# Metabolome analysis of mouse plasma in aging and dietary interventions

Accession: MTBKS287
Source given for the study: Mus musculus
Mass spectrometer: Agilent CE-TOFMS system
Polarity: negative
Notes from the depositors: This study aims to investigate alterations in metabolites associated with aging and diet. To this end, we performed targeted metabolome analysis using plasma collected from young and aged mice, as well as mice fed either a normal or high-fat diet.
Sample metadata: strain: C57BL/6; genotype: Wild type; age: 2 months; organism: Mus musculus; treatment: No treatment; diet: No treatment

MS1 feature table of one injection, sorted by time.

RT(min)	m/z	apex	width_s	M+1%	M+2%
14.00	58.686	4.1e3	19	-	-
14.00	124.035	2.1e3	19	-	-
14.00	118.932	1.9e3	5	-	-
14.02	119.974	6.2e3	7	-	-
14.02	682.025	1.5e3	18	-	-
14.03	118.065	1.8e3	5	-	-
14.04	59.913	7.7e3	9	-	-
14.04	60.188	6.8e3	4	-	-
14.07	60.627	3.5e3	6	-	-
14.07	61.344	2.0e3	7	-	-
14.08	152.059	1.7e3	20	-	-
14.10	60.953	2.6e3	7	-	-
14.11	153.016	3.0e3	13	-	-
14.11	121.278	2.0e3	5	-	-
14.11	61.490	1.9e3	5	-	-
14.11	106.025	1.8e3	8	-	-
14.11	121.598	1.6e3	4	-	-
14.12	118.983	1.6e3	5	-	-
14.13	60.880	2.7e3	6	-	-
14.13	106.021	1.8e3	5	-	-
14.13	118.957	1.6e3	5	-	-
14.14	118.004	1.8e3	5	-	-
14.14	94.991	1.7e3	13	-	-
14.17	194.988	2.0e3	14	-	-
14.18	60.581	3.6e3	5	-	-
14.18	61.112	2.9e3	5	-	-
14.18	121.142	2.6e3	3	-	-
14.18	121.188	2.3e3	5	-	-
14.19	137.035	2.3e3	11	-	-
14.20	120.427	4.3e3	7	-	-
14.20	61.226	2.3e3	6	-	-
14.20	96.974	1.7e3	59	-	-
14.21	61.765	1.5e3	6	-	-
14.21	61.851	1.4e3	5	-	-
14.21	122.105	1.4e3	10	-	-
14.22	123.993	1.7e3	13	-	-
14.22	61.563	1.7e3	5	-	-
14.22	121.912	1.4e3	7	-	-
14.23	60.495	4.2e3	7	-	-
14.23	61.089	3.1e3	6	-	-
